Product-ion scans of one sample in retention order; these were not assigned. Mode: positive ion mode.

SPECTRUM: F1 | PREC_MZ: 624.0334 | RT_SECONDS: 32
m/z	abundance
477.9887	47
540.0052	112
622.0289	1000

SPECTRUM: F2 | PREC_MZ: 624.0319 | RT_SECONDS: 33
m/z	abundance
477.9887	45
540.0054	109
622.0288	1000

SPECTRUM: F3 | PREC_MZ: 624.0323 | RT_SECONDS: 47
m/z	abundance
477.9880	46
540.0048	107
622.0289	1000

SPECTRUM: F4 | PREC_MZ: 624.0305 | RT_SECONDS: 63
m/z	abundance
477.9874	45
540.0037	119
558.0154	46
622.0287	1000

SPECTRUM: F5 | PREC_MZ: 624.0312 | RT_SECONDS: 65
m/z	abundance
477.9876	45
540.0046	115
622.0287	1000

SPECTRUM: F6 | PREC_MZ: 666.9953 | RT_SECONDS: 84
m/z	abundance
161.0933	59
212.9185	46
229.1606	49
298.1529	50
309.1218	51
336.7085	54
363.1862	51
390.9804	49
394.9444	64
431.1027	46
433.0653	63
447.7734	55
456.0045	82
539.9965	122
545.8231	46
595.0036	51
602.0135	52
602.0598	54
621.4394	49
622.0263	1000
623.0248	178
649.3054	51

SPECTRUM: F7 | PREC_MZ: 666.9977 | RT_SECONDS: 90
m/z	abundance
159.0112	81
169.9848	94
195.8326	75
214.1239	76
228.1688	76
253.0992	76
296.0219	76
306.0298	79
333.9677	81
386.2080	77
413.2842	81
415.1371	82
419.0464	76
424.2299	76
477.9812	145
478.5395	90
540.0138	104
561.3687	81
562.2733	82
568.0856	91
622.0273	1000
622.2674	90

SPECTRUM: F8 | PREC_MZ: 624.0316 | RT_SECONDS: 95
m/z	abundance
477.9878	47
540.0049	105
622.0289	1000

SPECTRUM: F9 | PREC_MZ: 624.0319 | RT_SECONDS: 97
m/z	abundance
477.9872	44
540.0049	121
622.0287	1000

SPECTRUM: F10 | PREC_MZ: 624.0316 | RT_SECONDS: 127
m/z	abundance
477.9873	46
540.0047	112
622.0288	1000

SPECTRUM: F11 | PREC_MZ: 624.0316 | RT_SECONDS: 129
m/z	abundance
477.9877	51
540.0048	114
558.0141	40
622.0291	1000

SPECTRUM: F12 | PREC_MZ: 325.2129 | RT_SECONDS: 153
m/z	abundance
93.0734	142
96.0890	121
107.0848	140
129.0719	149
133.1000	145
155.0832	126
163.1461	151
168.0933	177
169.0947	156
184.2055	133
187.1453	177
191.0859	128
191.1766	126
206.1088	126
220.8663	142
226.1379	154
227.0415	121
229.2181	142
251.1049	145
288.2390	126
323.1902	187
325.2126	1000

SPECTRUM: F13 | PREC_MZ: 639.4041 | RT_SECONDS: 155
m/z	abundance
101.0659	107
156.0899	89
254.0872	112
269.8890	114
300.2162	81
301.1389	266
302.1471	114
313.2117	174
327.2341	131
337.1043	118
339.1584	90
347.0251	90
351.2257	84
351.2532	84
359.2154	196
360.2382	82
361.3109	130
362.2026	81
365.1369	310
375.2520	93
445.3127	86
639.4053	1000

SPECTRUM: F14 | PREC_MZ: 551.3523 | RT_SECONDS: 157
m/z	abundance
149.0244	42
153.0895	38
156.0766	74
212.9796	37
244.8447	46
249.1840	49
277.2157	38
287.2409	40
296.2137	37
301.1316	62
313.2063	76
323.2578	141
327.2280	117
345.2019	40
354.2195	36
426.2511	44
445.1322	48
466.2362	38
490.2862	38
494.5073	41
510.2337	40
551.3522	1000

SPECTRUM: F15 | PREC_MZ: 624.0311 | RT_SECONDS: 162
m/z	abundance
327.2282	43
477.9874	45
540.0045	117
622.0286	1000

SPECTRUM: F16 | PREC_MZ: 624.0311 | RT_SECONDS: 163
m/z	abundance
477.9878	53
540.0046	113
622.0286	1000

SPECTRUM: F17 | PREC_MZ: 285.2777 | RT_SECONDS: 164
m/z	abundance
107.0850	1000
111.1114	515
119.0853	857
135.1146	566
136.1190	434
142.0775	454
144.0924	592
147.0807	505
147.1182	546
157.1020	556
159.0776	577
159.1198	474
161.0977	505
161.1315	551
185.0939	582
185.1318	423
187.1084	403
199.1498	556
215.1082	464
215.1782	403
240.0874	413
243.1762	561

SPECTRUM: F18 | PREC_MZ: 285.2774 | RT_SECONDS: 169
m/z	abundance
95.0860	791
107.0845	543
109.1001	482
119.0844	390
121.0987	394
135.0794	411
137.1338	603
147.1117	397
149.1282	479
151.1084	482
161.0926	422
161.1305	386
163.1132	482
173.0968	1000
183.1171	720
185.1325	528
187.1123	383
197.1356	532
199.1459	383
201.1233	411
215.1742	397
283.2032	592

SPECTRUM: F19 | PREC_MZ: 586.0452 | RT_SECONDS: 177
m/z	abundance
121.0962	98
131.9556	98
168.0002	109
170.0158	112
248.3120	130
250.1761	109
260.2097	93
267.9351	140
268.9227	104
297.2233	100
301.1478	214
305.2546	141
309.9539	114
329.9639	175
345.2419	96
379.2742	108
413.1183	108
455.9806	148
475.9906	204
558.0141	1000
559.0131	302
586.0449	388

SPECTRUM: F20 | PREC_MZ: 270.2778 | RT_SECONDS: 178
m/z	abundance
97.0633	713
107.0847	652
111.0793	492
121.0634	530
123.0795	790
125.0966	602
131.0840	884
135.0801	492
145.1007	1000
147.1161	619
149.0920	641
159.1144	884
161.0958	492
162.1040	520
163.1103	525
188.1196	525
200.1208	680
201.1630	768
213.1302	558
255.2057	569
257.1821	503
258.1937	917

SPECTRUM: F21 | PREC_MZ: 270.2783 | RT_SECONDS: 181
m/z	abundance
107.0844	180
109.1007	124
119.0834	208
131.0817	121
133.0983	125
135.0807	160
145.0988	351
157.1070	127
159.0784	142
159.1161	129
161.0926	203
161.1287	145
163.1095	176
171.1179	128
175.1458	146
188.1192	388
199.1118	138
201.1625	401
215.1457	204
217.1580	173
258.1986	706
270.2778	1000

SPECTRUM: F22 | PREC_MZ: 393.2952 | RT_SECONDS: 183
m/z	abundance
135.1210	45
149.0228	1000
150.0254	127
167.0340	57
195.1157	41
229.1576	52
336.2458	48
381.2400	41
393.2929	139

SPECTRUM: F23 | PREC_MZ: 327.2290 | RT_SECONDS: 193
m/z	abundance
95.0863	97
124.0897	93
149.1410	112
180.8622	100
186.2182	100
187.1715	99
194.8762	95
202.8686	72
203.1829	86
207.0377	85
210.8877	75
215.8947	85
224.1160	73
251.0704	120
259.0541	75
267.1563	92
281.9932	93
284.2943	77
285.2806	76
325.2113	82
325.2390	146
327.2310	1000

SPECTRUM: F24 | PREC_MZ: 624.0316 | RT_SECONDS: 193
m/z	abundance
540.0041	110
558.0149	45
622.0292	1000

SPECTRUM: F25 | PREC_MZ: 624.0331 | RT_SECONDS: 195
m/z	abundance
477.9883	67
540.0055	130
558.0170	61
622.0287	1000

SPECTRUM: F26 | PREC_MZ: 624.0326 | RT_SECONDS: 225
m/z	abundance
477.9899	70
540.0046	137
558.0159	44
622.0290	1000

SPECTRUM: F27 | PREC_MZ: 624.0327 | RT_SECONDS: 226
m/z	abundance
477.9877	50
540.0055	116
558.0147	42
622.0294	1000

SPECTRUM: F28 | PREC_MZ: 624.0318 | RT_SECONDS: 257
m/z	abundance
477.9873	54
540.0048	121
558.0151	44
622.0291	1000

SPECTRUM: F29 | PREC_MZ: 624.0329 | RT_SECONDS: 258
m/z	abundance
477.9871	56
540.0046	118
558.0145	41
622.0289	1000

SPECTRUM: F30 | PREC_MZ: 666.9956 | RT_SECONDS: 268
m/z	abundance
120.0793	62
147.0809	60
167.9438	75
217.1175	63
239.0877	59
292.1296	59
323.2253	64
367.2247	59
390.3445	66
411.9644	58
430.3071	67
443.4898	59
447.1307	61
453.6989	69
459.1388	59
498.6844	69
540.0045	110
556.4586	59
558.0258	128
602.0175	134
622.0276	1000
623.0303	189

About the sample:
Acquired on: maXis
Run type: blank
Project: Cave Bacteria Metabolic Profiling
Keywords: Cave Bacteria
